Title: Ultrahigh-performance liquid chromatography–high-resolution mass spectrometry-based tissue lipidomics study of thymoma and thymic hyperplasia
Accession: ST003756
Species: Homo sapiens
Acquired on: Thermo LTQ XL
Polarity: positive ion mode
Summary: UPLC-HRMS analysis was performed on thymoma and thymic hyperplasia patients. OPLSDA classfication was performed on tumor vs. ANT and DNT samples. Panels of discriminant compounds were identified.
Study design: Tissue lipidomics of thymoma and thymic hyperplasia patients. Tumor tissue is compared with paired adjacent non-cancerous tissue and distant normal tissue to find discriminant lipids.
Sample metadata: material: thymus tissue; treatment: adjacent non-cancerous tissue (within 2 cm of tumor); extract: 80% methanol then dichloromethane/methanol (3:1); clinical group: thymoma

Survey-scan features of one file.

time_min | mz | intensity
9.19 | 609.526 | 1.8e4
9.19 | 552.560 | 3.9e3
9.19 | 618.195 | 3.8e3
9.19 | 1167.057 | 3.6e3
9.21 | 119.089 | 3.5e3
9.24 | 608.523 | 6.0e4
9.24 | 786.632 | 1.1e4
9.26 | 550.554 | 5.3e4
9.26 | 636.554 | 4.9e4
9.29 | 809.649 | 1.5e4
9.31 | 566.549 | 6.1e4
9.31 | 551.629 | 3.4e3
9.33 | 151.061 | 5.8e3
9.33 | 157.133 | 3.6e3
9.33 | 906.602 | 3.3e3
9.34 | 145.169 | 6.4e4
9.34 | 104.106 | 1.6e4
9.34 | 770.567 | 4.2e3
9.34 | 746.567 | 3.5e3
9.36 | 708.509 | 4.4e4
9.40 | 240.180 | 5.9e3
9.40 | 314.268 | 3.1e3
9.45 | 786.521 | 1.0e4
9.47 | 813.616 | 6.4e4
9.47 | 787.537 | 6.2e3
9.47 | 970.554 | 4.5e3
9.47 | 874.571 | 4.4e3
9.47 | 429.291 | 3.4e3
9.49 | 788.642 | 5.7e3
9.49 | 582.591 | 4.5e3
9.49 | 787.507 | 3.8e3
9.50 | 902.566 | 1.6e4
9.50 | 787.661 | 8.3e3
9.50 | 1036.545 | 4.1e3
9.50 | 786.937 | 3.4e3
9.52 | 840.571 | 3.1e4
9.52 | 808.578 | 2.3e4
9.52 | 692.520 | 2.0e4
9.52 | 787.492 | 4.8e3
9.52 | 786.919 | 4.4e3
9.52 | 787.724 | 3.2e3
9.54 | 196.652 | 9.6e3
9.54 | 787.702 | 4.7e3
9.54 | 786.363 | 4.7e3
9.54 | 786.347 | 3.8e3
9.54 | 196.778 | 3.4e3
9.54 | 787.754 | 3.1e3
9.55 | 786.567 | 4.9e4
9.55 | 592.564 | 2.5e4
9.55 | 786.649 | 2.3e4
9.55 | 787.630 | 2.2e4
9.55 | 787.547 | 9.3e3
9.55 | 196.798 | 8.2e3
9.55 | 875.575 | 3.1e3
9.57 | 786.629 | 4.2e4
9.57 | 786.561 | 2.9e4
9.57 | 786.534 | 1.7e4
9.57 | 786.551 | 1.7e4
9.57 | 786.670 | 1.5e4
9.57 | 786.479 | 6.8e3
9.57 | 971.557 | 3.3e3
9.59 | 786.544 | 2.0e4
9.59 | 550.626 | 6.0e3
9.59 | 787.687 | 5.5e3
9.59 | 196.903 | 4.4e3
9.59 | 600.517 | 3.5e3
9.59 | 786.838 | 3.3e3
9.60 | 786.504 | 9.4e3
9.60 | 786.396 | 5.2e3
9.60 | 786.454 | 5.0e3
9.60 | 786.772 | 4.4e3
9.60 | 786.355 | 3.9e3
9.62 | 196.801 | 1.1e4
9.62 | 786.699 | 9.3e3
9.62 | 618.579 | 5.4e3
9.62 | 786.787 | 4.2e3
9.62 | 942.559 | 3.9e3
9.62 | 832.236 | 3.5e3
9.62 | 578.499 | 3.5e3
9.64 | 609.602 | 7.3e3
9.64 | 786.717 | 6.9e3
9.64 | 740.518 | 4.8e3
9.64 | 429.280 | 4.5e3
9.64 | 788.571 | 4.2e3
9.64 | 618.161 | 3.6e3
9.65 | 728.601 | 1.2e4
9.67 | 748.584 | 6.4e4
9.67 | 661.557 | 1.2e4
9.67 | 541.536 | 8.7e3
9.67 | 198.697 | 7.1e3
9.67 | 768.633 | 5.7e3
9.67 | 627.509 | 5.3e3
9.67 | 794.775 | 4.8e3
9.67 | 577.497 | 4.6e3
9.67 | 773.658 | 4.0e3
9.69 | 196.799 | 1.0e4
9.69 | 972.493 | 7.0e3
9.69 | 628.510 | 5.2e3
9.69 | 718.566 | 4.4e3
9.69 | 769.484 | 3.9e3
9.69 | 577.477 | 3.7e3
9.69 | 180.080 | 3.2e3
9.69 | 586.594 | 3.1e3
9.70 | 658.538 | 2.7e4
9.70 | 718.519 | 6.4e3
9.70 | 856.523 | 6.3e3
9.70 | 718.561 | 5.1e3
9.70 | 192.141 | 5.0e3
9.70 | 718.508 | 4.7e3
9.70 | 564.543 | 4.7e3
9.72 | 688.585 | 4.5e4
9.72 | 686.570 | 4.5e4
9.72 | 660.554 | 3.1e4
9.72 | 750.600 | 2.8e4
9.72 | 790.531 | 1.9e4
9.72 | 746.623 | 4.6e3
9.72 | 646.602 | 3.9e3
9.72 | 769.629 | 3.7e3
9.74 | 540.533 | 2.4e4
9.74 | 768.487 | 9.5e3
9.74 | 585.590 | 7.7e3
9.74 | 273.493 | 7.2e3
9.75 | 768.643 | 5.1e3
9.75 | 768.478 | 4.9e3
9.75 | 768.462 | 4.7e3
9.75 | 973.496 | 4.5e3
9.75 | 768.653 | 4.0e3
9.75 | 752.556 | 3.8e3
9.77 | 644.595 | 3.2e4
9.77 | 684.553 | 1.5e4
9.77 | 884.519 | 1.2e4
9.77 | 745.619 | 1.0e4
9.77 | 682.361 | 4.8e3
9.77 | 906.501 | 3.7e3
9.79 | 768.619 | 7.9e3
9.79 | 768.450 | 4.3e3
9.79 | 768.666 | 3.6e3
9.79 | 857.527 | 3.5e3
9.79 | 151.096 | 3.3e3
9.81 | 882.602 | 8.0e3
9.81 | 196.802 | 8.0e3
9.81 | 596.522 | 5.6e3
9.82 | 624.553 | 7.1e3
9.82 | 820.617 | 4.7e3
9.84 | 712.585 | 2.5e4
9.84 | 627.494 | 3.7e3
9.84 | 906.255 | 3.7e3
9.84 | 494.563 | 3.3e3
9.86 | 784.582 | 1.9e4
9.88 | 796.617 | 1.8e4
9.89 | 112.075 | 3.9e3
9.89 | 600.517 | 3.1e3
9.91 | 776.613 | 1.6e4
9.93 | 650.569 | 5.9e3
9.93 | 568.563 | 4.8e3
9.93 | 141.138 | 4.6e3
9.93 | 826.629 | 3.8e3
9.95 | 640.621 | 8.6e3
9.95 | 196.797 | 6.1e3
9.98 | 180.101 | 3.2e3
10.00 | 182.164 | 3.7e3
10.02 | 123.091 | 5.1e3
10.02 | 523.598 | 4.1e3
10.04 | 150.112 | 7.4e3
10.04 | 198.701 | 3.5e3
10.08 | 836.613 | 2.0e4
10.08 | 718.571 | 5.4e3
10.09 | 196.803 | 6.4e3
10.11 | 522.595 | 1.3e4
10.11 | 684.168 | 1.0e4
10.11 | 686.167 | 5.6e3
10.13 | 744.515 | 6.0e3
10.13 | 687.181 | 4.5e3
10.16 | 770.567 | 1.4e4
10.16 | 838.629 | 9.8e3
10.16 | 685.170 | 7.6e3
10.16 | 716.226 | 6.2e3
10.16 | 603.512 | 4.7e3
10.16 | 790.582 | 4.5e3
10.18 | 685.179 | 1.3e4
10.18 | 740.263 | 8.5e3
10.18 | 793.566 | 5.8e3
10.18 | 552.533 | 5.8e3
10.18 | 812.579 | 5.7e3
10.18 | 685.261 | 5.7e3
10.18 | 685.151 | 5.6e3
10.18 | 744.495 | 4.6e3
10.18 | 687.220 | 4.2e3
10.18 | 744.617 | 4.0e3
10.18 | 604.513 | 3.8e3
10.18 | 429.267 | 3.5e3
10.18 | 688.221 | 3.3e3
10.18 | 834.593 | 3.1e3
10.20 | 744.587 | 8.3e3
10.20 | 812.546 | 6.5e3
10.20 | 690.189 | 5.4e3
10.20 | 171.053 | 4.5e3
10.20 | 604.500 | 3.6e3
10.22 | 686.176 | 1.0e4
10.22 | 198.695 | 6.2e3
